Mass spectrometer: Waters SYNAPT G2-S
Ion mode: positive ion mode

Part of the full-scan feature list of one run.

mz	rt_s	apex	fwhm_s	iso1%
101.0085	478	6.9e2	48	-
191.0141	478	6.4e2	33	-
240.9881	478	5.6e2	21	-
475.9277	478	5.1e2	32	-
316.9831	478	4.1e2	25	-
233.0775	478	4.1e2	65	-
614.9207	478	3.7e2	28	-
799.8673	478	2.9e2	25	-
489.9096	483	1.4e3	33	-
598.9479	483	1.0e3	40	-
164.1275	483	9.9e2	28	-
140.0017	483	8.6e2	44	-
826.9869	483	8.6e2	28	-
328.0564	483	7.8e2	25	-
745.9427	483	7.1e2	17	-
226.1435	483	6.5e2	60	-
797.0541	483	6.3e2	28	-
707.9814	483	4.8e2	28	-
176.1274	483	4.8e2	37	-
138.0908	483	4.7e2	60	-
415.2516	483	4.5e2	37	-
631.4921	483	4.5e2	32	-
739.9417	483	4.4e2	17	-
166.0024	483	4.1e2	28	-
190.0192	483	3.2e2	40	-
833.0080	486	1.5e3	28	-
345.0412	486	1.4e3	15	-
265.0702	486	1.2e3	17	-
560.9949	486	1.1e3	37	-
249.0354	486	1.1e3	25	-
420.0099	486	1.0e3	37	-
457.9623	486	9.8e2	37	-
576.9700	486	9.6e2	24	-
294.9877	486	8.7e2	28	-
694.0003	486	7.3e2	20	60
701.9925	486	6.9e2	20	-
815.0177	486	6.7e2	20	-
707.9935	486	6.4e2	25	-
670.0365	486	6.2e2	28	-
475.9349	486	6.1e2	40	-
830.0040	486	5.3e2	20	-
801.0357	486	5.1e2	20	-
600.9429	486	4.8e2	21	-
817.0367	486	4.6e2	44	-
703.9836	486	4.5e2	17	-
704.9874	486	4.3e2	28	-
227.1828	486	3.1e2	48	-
219.1863	486	3.1e2	45	-
781.0572	491	9.3e2	17	-
165.9754	491	8.9e2	25	-
593.5360	491	8.7e2	17	-
601.5236	491	8.3e2	15	-
230.1557	491	7.6e2	53	-
612.5146	491	7.4e2	20	-
819.0154	491	7.3e2	25	-
675.0227	491	7.2e2	20	-
320.2051	491	7.1e2	32	-
737.5319	491	7.1e2	25	-
663.4515	491	6.7e2	100	-
688.0052	491	6.6e2	37	-
121.0648	491	6.5e2	15	-
230.1390	491	6.4e2	24	-
453.9518	491	5.5e2	28	-
435.9686	491	5.3e2	28	-
437.9735	491	5.0e2	35	-
835.0062	491	4.8e2	40	-
290.9813	495	1.6e3	25	-
104.0707	495	1.2e3	17	-
147.9913	495	1.2e3	40	-
274.0069	495	1.1e3	15	-
726.5382	495	9.9e2	17	-
253.0323	495	9.5e2	15	-
701.9834	495	9.5e2	45	-
165.9651	495	8.2e2	20	-
738.5297	495	8.1e2	20	-
275.0021	495	8.1e2	28	-
820.0116	495	7.8e2	32	-
125.0258	495	7.4e2	24	-
108.9957	495	7.1e2	37	-
686.0239	495	6.9e2	25	-
356.0687	495	6.8e2	76	-
308.1845	495	6.8e2	68	-
204.9951	495	6.2e2	35	-
125.0716	495	4.8e2	57	-
192.1384	495	4.3e2	73	-
723.9529	495	4.0e2	20	-
209.2013	495	3.6e2	57	-
102.9684	495	3.2e2	28	-
139.0505	498	1.2e3	20	-
723.9712	498	1.1e3	40	-
171.1491	498	9.3e2	97	-
309.2175	498	9.1e2	72	-
268.2635	498	8.7e2	28	-
295.0001	498	8.4e2	40	-
121.0400	498	7.3e2	20	-
271.2007	498	6.5e2	48	-
150.1130	498	5.6e2	33	-
323.1964	498	5.6e2	48	-
322.2099	498	5.4e2	48	-
199.1804	498	4.4e2	35	-
195.1217	498	4.0e2	73	-
354.2826	498	3.0e2	28	-
158.9966	503	1.5e3	25	-
168.0656	503	1.4e3	20	-
157.1706	503	7.5e2	16	-
429.2401	503	5.4e2	48	-
357.0681	503	5.1e2	28	-
276.1452	503	5.1e2	20	-
190.1430	503	4.8e2	40	-
188.1758	503	4.8e2	16	-
273.1669	503	4.4e2	25	-
284.0094	503	3.7e2	32	-
430.0864	503	2.6e2	45	-
219.0169	506	1.5e3	23	-
187.0789	506	1.3e3	21	-
279.0388	506	1.1e3	23	-
143.0814	506	1.1e3	12	-
143.0320	506	9.0e2	16	-
143.0188	506	6.8e2	45	-
248.3653	506	5.0e2	16	-
617.3578	511	1.4e3	16	-
162.0762	511	1.2e3	28	-
144.0660	511	9.9e2	25	-
191.0555	511	5.3e2	81	-
399.0872	515	1.4e3	20	-
395.0950	515	8.0e2	20	-
194.1538	519	1.5e3	90	-
612.1701	519	8.5e2	52	-
218.0430	519	7.8e2	40	-
206.1165	519	5.2e2	28	-
375.2161	523	1.3e3	33	-
354.7786	526	1.3e3	37	-
708.1248	526	1.2e3	40	59
456.6912	531	1.7e3	29	-
414.7608	531	1.5e3	21	-
252.0776	531	1.4e3	17	-
298.8126	531	1.3e3	40	-
510.7391	531	1.3e3	21	-
234.9168	531	1.1e3	17	-
714.6075	531	9.6e2	25	-
650.6297	531	9.2e2	21	-
222.0454	531	9.0e2	25	-
326.1087	531	9.0e2	17	-
786.4811	531	8.9e2	29	-
446.6820	531	8.8e2	32	-
726.5432	531	6.2e2	29	-
632.5984	531	5.8e2	25	-
631.1097	531	4.8e2	32	-
646.5739	535	1.4e3	21	-
526.6277	535	1.2e3	29	-
572.6286	535	1.2e3	25	-
512.6594	535	1.2e3	29	-
470.7251	535	1.2e3	21	-
566.7041	535	1.2e3	12	-
688.5838	535	1.2e3	33	-
828.4907	535	1.1e3	29	-
492.6871	535	1.1e3	32	-
560.7133	535	1.1e3	17	-
641.5864	535	1.1e3	20	59
571.6295	535	1.1e3	21	-
374.7490	535	1.0e3	25	-
788.5447	535	1.0e3	20	-
396.7883	535	1.0e3	29	-
528.6279	535	1.0e3	29	-
372.8277	535	8.5e2	29	-
628.5795	535	8.5e2	29	-
784.4887	535	8.4e2	21	-
744.5489	535	8.1e2	21	-
801.2440	535	8.0e2	167	-
656.6056	535	7.7e2	25	-
814.5619	535	7.2e2	25	-
582.5970	535	6.9e2	32	-
162.8996	535	6.9e2	52	-
480.6804	535	6.6e2	21	-
636.6336	535	6.2e2	25	-
774.5529	535	5.8e2	17	-
716.6042	535	5.5e2	20	-
616.6485	535	5.4e2	20	-
560.6199	535	5.0e2	25	-
784.1416	535	4.0e2	40	-
456.6958	540	1.6e3	29	-
514.6973	540	1.4e3	29	-
521.6534	540	1.3e3	25	-
444.6841	540	1.1e3	37	-
648.5728	540	1.0e3	25	-
664.5391	540	1.0e3	21	-
608.6404	540	1.0e3	25	-
826.4980	540	9.4e2	25	-
619.5878	540	9.2e2	17	-
694.5611	540	9.0e2	29	-
388.7188	540	8.9e2	37	-
574.6323	540	8.8e2	32	-
666.5364	540	7.7e2	21	-
318.7830	540	7.5e2	17	-
576.6334	540	7.5e2	25	-
583.6185	540	7.2e2	29	-
542.6530	540	7.1e2	17	-
222.8228	540	7.0e2	36	-
558.6190	540	6.9e2	20	-
621.6058	540	6.6e2	17	-
